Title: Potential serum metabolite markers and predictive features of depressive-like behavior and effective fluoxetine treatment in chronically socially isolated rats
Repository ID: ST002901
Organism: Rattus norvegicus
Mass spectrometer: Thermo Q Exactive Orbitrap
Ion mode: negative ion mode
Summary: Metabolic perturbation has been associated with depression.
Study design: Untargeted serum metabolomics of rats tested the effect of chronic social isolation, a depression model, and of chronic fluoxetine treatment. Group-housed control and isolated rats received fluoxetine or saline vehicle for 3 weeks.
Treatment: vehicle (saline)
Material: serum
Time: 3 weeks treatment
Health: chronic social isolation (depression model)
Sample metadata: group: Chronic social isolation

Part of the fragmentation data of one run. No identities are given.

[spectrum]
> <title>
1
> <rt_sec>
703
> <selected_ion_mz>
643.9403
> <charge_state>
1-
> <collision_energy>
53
53.063,19;
91.971,43;
91.977,63;
98.026,41;
100.041,732;
112.987,33;
140.034,25;
168.029,1000;
236.016,554;
266.839,21;
371.992,48;
439.976,97;
507.964,222;
575.953,77

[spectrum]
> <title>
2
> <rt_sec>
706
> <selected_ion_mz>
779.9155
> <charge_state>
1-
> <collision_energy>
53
91.973,142;
96.125,39;
98.026,53;
100.041,827;
112.987,94;
140.034,102;
168.029,1000;
236.015,589;
446.660,56;
507.965,134;
518.811,50;
575.946,72;
643.941,150;
730.903,54

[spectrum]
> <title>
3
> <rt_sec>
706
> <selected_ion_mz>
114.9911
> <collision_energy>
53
60.072,434;
91.972,959;
91.978,1000

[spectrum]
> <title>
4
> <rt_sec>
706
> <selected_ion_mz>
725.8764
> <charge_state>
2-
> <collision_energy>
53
100.041,64;
112.987,1000;
113.990,136;
168.029,49;
236.015,69;
259.037,59;
281.864,47;
380.081,50;
381.526,48;
450.312,51;
451.601,50;
452.923,109;
453.928,128;
521.913,115;
564.837,54;
588.893,64;
589.901,296;
657.897,56

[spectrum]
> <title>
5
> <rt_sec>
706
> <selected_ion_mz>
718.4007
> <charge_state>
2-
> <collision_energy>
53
100.042,393;
105.052,280;
112.987,542;
142.114,232;
150.051,236;
168.029,1000;
236.016,648;
242.030,413;
249.557,246;
266.970,212;
282.661,211;
346.514,261;
681.801,231;
835.357,243;
1426.689,266

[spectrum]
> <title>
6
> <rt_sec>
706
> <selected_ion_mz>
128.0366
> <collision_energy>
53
52.011,205;
56.919,189;
91.975,671;
128.037,1000

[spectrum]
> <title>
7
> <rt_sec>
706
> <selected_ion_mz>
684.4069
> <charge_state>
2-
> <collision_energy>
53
107.085,747;
127.993,737;
168.029,1000;
201.830,814;
220.146,737;
222.516,694;
364.623,696

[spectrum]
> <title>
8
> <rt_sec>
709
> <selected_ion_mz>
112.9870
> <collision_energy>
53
51.213,185;
51.227,216;
80.053,233;
84.991,1000;
91.267,236;
104.011,212

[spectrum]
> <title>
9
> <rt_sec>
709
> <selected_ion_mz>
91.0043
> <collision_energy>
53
59.022,786;
84.346,1000;
88.632,836

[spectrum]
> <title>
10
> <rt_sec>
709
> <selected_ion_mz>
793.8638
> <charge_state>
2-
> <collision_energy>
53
112.987,1000;
113.990,112;
145.974,73;
147.492,71;
158.501,73;
180.973,85;
222.544,96;
226.436,88;
248.960,100;
310.825,120;
390.584,133;
467.117,110;
521.916,231;
589.903,129;
657.889,423;
1492.152,160

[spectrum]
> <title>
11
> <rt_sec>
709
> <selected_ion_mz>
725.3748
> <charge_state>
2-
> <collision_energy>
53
112.987,1000;
113.990,10;
180.974,58;
227.879,11;
248.961,42;
283.059,11;
316.948,98;
384.936,70;
452.923,290;
453.927,16;
520.910,161;
588.803,14;
588.898,372;
589.904,20;
656.885,86;
752.044,10;
860.846,15

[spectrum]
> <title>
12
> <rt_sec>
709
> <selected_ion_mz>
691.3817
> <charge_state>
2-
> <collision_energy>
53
101.591,115;
112.987,1000;
113.730,117;
128.337,146;
135.502,123;
139.199,117;
165.369,144;
167.963,113;
191.763,111;
206.981,116;
248.959,201;
265.744,128;
507.515,137;
520.912,126;
558.850,124;
588.899,152;
970.375,146;
1193.859,146

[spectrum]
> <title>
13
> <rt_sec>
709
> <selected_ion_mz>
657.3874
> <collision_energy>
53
59.022,16;
84.991,32;
91.976,14;
95.079,14;
112.987,1000;
126.943,13;
132.081,15;
180.974,16;
198.956,17;
224.118,16;
248.961,37;
316.948,55;
384.936,262;
452.922,119;
478.233,16;
520.909,176;
588.900,35

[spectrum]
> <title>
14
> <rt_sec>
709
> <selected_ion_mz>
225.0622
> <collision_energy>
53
54.910,735;
79.809,801;
89.025,1000;
89.398,856;
101.292,881;
121.418,895;
132.797,708;
181.543,759;
186.955,825

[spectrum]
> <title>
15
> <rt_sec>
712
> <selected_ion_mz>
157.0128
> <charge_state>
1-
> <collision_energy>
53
57.937,20;
89.025,1000;
91.975,26;
112.053,23;
127.001,24;
152.815,23

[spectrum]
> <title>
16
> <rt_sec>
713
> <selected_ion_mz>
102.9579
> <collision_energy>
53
57.035,252;
59.014,1000;
73.030,428;
91.972,595

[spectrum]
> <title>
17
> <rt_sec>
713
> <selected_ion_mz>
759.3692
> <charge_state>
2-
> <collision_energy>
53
112.987,1000;
136.193,89;
151.218,73;
180.974,114;
248.961,160;
263.792,78;
316.948,96;
384.940,105;
430.084,83;
443.985,99;
452.923,157;
644.967,117;
656.891,128;
792.860,129;
928.842,177;
995.099,88

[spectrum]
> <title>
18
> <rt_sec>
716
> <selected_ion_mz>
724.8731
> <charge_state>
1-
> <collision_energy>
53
56.961,46;
91.975,115;
112.987,1000;
157.907,45;
163.095,47;
163.803,45;
200.039,55;
248.975,48;
316.948,73;
384.934,67;
452.922,255;
520.911,62;
588.900,127;
640.718,57

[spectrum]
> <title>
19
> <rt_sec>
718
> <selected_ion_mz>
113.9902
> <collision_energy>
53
53.977,392;
57.025,337;
59.375,357;
78.478,413;
78.483,387;
91.972,1000;
104.438,428

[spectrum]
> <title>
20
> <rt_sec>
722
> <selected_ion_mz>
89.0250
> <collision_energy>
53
71.014,29;
87.009,27;
89.025,1000

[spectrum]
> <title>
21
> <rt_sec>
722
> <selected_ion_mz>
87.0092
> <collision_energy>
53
71.108,144;
74.632,185;
77.689,147;
80.530,138;
87.009,1000

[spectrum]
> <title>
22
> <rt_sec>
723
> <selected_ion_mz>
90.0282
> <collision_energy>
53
65.296,45;
68.320,40;
74.684,47;
90.029,1000

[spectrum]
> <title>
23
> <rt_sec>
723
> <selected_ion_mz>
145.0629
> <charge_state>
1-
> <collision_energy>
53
58.030,501;
76.029,358;
84.046,324;
91.048,297;
127.053,359;
129.057,1000;
130.041,884;
139.833,301

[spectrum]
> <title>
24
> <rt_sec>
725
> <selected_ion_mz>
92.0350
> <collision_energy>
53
57.017,58;
83.040,58;
92.035,1000

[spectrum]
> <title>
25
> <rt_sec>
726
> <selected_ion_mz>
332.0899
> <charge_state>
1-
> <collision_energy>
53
74.025,282;
76.970,253;
100.041,417;
109.042,260;
145.063,852;
332.090,1000

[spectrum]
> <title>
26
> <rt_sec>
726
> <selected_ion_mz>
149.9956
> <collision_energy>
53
56.091,440;
56.644,506;
59.580,500;
59.612,479;
60.327,537;
91.976,994;
149.995,1000

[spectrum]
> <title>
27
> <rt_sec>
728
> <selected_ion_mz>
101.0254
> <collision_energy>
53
55.019,327;
59.014,544;
67.977,260;
71.014,340;
73.030,1000;
91.972,321;
101.026,481

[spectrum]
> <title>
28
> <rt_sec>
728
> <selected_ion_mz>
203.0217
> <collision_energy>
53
55.540,455;
65.287,514;
66.725,548;
74.364,500;
118.507,615;
135.031,1000;
145.063,782;
165.141,785;
191.351,625

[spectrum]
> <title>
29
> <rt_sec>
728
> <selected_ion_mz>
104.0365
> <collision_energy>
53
72.009,619;
74.025,1000;
104.037,541

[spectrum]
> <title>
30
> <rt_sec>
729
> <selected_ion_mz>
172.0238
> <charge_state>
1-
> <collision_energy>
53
72.009,251;
74.025,438;
104.036,1000

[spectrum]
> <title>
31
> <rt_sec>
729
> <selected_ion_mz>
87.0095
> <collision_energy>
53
51.061,151;
55.031,163;
74.097,173;
87.009,1000

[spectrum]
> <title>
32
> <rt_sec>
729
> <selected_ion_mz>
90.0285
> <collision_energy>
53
68.346,47;
76.184,43;
88.012,41;
90.028,1000

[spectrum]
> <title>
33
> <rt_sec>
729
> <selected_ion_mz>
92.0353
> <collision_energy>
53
54.886,61;
74.351,60;
87.044,58;
92.035,1000

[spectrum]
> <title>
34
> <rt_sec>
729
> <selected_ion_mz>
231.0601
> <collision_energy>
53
72.009,308;
74.025,550;
104.036,1000;
231.061,159

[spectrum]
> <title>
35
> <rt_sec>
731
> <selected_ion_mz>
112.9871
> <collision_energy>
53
68.996,1000;
70.954,55;
84.991,147;
85.030,85;
95.026,240;
96.010,182

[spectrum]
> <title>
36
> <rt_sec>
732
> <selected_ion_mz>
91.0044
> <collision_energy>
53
50.871,628;
76.987,1000

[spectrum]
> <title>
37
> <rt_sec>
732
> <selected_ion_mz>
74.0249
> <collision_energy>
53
74.025,1000

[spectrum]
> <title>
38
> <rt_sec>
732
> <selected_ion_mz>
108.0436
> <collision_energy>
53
58.083,26;
75.013,632;
77.029,1000;
108.044,581

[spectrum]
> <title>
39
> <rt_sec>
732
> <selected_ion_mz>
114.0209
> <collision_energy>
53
70.030,1000;
71.014,168;
76.486,132;
83.765,134;
101.254,158;
101.311,146;
114.021,180

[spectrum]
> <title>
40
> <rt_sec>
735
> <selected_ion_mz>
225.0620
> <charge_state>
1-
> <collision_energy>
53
53.310,964;
58.879,825;
65.837,888;
67.399,982;
68.324,1000;
75.845,893;
97.700,944

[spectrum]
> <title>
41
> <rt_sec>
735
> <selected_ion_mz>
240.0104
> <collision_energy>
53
63.050,386;
75.067,446;
104.037,1000;
149.953,477

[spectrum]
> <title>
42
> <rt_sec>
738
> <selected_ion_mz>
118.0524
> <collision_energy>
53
72.009,586;
74.025,1000;
100.057,97;
118.053,303

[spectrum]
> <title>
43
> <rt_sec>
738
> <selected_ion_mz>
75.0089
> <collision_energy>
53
50.807,63;
51.936,53;
61.747,68;
64.276,56;
69.099,65;
75.009,1000

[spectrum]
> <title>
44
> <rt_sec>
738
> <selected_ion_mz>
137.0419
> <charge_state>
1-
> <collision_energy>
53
74.024,234;
91.974,74;
92.048,1000;
93.035,306;
119.018,281;
137.042,398

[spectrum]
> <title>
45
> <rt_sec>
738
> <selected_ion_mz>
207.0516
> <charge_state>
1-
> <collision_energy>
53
62.347,665;
67.112,589;
71.819,613;
89.903,724;
91.976,753;
161.047,1000

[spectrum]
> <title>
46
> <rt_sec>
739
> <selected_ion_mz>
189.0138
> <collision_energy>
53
50.938,46;
61.988,1000;
77.975,46;
80.903,44;
104.037,65;
146.103,76;
153.981,51

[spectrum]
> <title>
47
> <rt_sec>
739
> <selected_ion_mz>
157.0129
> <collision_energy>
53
56.473,113;
83.545,109;
89.025,1000;
92.427,110;
132.481,137

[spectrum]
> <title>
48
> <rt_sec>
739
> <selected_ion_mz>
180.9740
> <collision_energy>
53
53.317,517;
57.975,1000;
63.139,558;
65.414,577;
65.542,660;
75.865,532;
95.812,602;
96.313,700

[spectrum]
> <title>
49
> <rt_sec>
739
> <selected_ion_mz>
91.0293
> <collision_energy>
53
80.438,301;
89.350,272;
91.030,1000

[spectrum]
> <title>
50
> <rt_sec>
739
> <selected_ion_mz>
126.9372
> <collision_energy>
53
76.304,527;
82.947,1000;
85.418,412

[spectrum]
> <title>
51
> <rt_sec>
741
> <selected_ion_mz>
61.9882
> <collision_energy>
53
61.988,1000

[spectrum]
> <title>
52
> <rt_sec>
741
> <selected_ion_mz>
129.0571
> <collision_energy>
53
53.170,424;
58.012,447;
59.793,438;
62.438,501;
84.944,1000;
91.975,564

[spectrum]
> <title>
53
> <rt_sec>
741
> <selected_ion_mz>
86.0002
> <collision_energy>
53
53.407,185;
59.907,196;
71.884,199;
86.000,1000

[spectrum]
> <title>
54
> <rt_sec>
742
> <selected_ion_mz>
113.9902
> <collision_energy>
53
81.377,868;
87.705,757;
92.219,1000

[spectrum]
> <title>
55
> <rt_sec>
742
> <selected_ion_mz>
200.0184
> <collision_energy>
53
55.943,292;
67.396,318;
83.223,285;
88.041,343;
99.345,303;
132.032,1000;
151.499,307;
162.500,321;
166.619,335

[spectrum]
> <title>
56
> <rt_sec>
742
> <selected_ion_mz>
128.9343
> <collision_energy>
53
51.814,735;
52.176,729;
63.254,998;
73.870,1000;
81.493,878;
91.977,946

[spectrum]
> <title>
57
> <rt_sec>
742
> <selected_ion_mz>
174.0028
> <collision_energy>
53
61.988,1000;
70.979,59;
80.661,56;
91.973,72;
99.582,53;
148.374,57

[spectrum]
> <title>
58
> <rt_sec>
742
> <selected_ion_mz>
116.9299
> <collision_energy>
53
71.051,508;
95.513,437;
99.927,1000;
101.522,422;
116.930,865

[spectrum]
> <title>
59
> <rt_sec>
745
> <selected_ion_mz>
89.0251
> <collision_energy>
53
71.014,24;
87.009,21;
89.025,1000

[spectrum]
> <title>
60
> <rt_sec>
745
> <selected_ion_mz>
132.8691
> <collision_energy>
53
75.711,70;
76.447,72;
91.974,83;
107.855,74;
132.869,1000

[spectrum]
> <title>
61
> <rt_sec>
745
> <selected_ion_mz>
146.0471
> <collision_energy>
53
102.057,1000;
128.036,407;
135.838,299;
146.047,370

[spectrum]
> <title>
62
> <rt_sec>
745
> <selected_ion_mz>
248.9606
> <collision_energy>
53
59.127,905;
59.182,804;
65.907,719;
67.579,876;
72.355,764;
82.065,848;
94.479,839;
94.499,905;
110.853,803;
181.489,939;
230.429,1000

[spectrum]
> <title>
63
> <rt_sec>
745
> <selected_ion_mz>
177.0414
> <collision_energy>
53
60.219,779;
61.593,865;
69.527,1000;
76.588,955;
88.835,946;
98.079,946

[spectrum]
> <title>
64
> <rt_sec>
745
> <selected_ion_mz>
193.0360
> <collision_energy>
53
52.922,633;
59.014,1000;
61.082,591;
72.993,583;
91.973,737;
145.874,684

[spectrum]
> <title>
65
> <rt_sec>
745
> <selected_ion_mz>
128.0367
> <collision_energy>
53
55.595,290;
59.911,247;
108.586,318;
111.707,293;
121.493,268;
128.037,1000

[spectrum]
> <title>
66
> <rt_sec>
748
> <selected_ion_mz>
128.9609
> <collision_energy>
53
54.485,525;
79.128,545;
84.944,1000;
86.831,592;
91.553,597;
112.009,643;
125.625,644

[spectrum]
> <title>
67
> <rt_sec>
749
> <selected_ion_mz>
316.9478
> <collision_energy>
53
62.832,887;
93.495,1000;
119.350,959

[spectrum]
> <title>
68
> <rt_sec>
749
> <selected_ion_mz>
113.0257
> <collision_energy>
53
61.974,99;
68.996,1000;
85.030,132;
95.002,117

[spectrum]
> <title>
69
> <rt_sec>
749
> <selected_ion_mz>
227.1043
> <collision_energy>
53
54.597,563;
91.974,969;
105.783,587;
155.084,1000;
227.104,888

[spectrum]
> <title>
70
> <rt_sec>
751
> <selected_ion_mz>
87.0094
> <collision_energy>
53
53.852,140;
70.912,169;
87.009,1000

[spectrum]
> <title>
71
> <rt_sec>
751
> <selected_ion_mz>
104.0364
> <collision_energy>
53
67.885,69;
72.009,479;
74.025,1000;
91.974,66;
104.036,479

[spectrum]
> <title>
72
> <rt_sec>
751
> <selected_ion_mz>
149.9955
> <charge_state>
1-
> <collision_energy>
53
75.019,613;
75.951,652;
106.006,856;
149.996,1000

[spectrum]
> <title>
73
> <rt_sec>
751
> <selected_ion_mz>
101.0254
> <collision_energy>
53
59.014,786;
73.029,841;
79.466,436;
101.025,1000

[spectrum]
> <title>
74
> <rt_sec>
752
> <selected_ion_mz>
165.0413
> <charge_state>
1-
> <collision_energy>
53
59.014,166;
75.009,1000;
128.908,155;
165.041,378
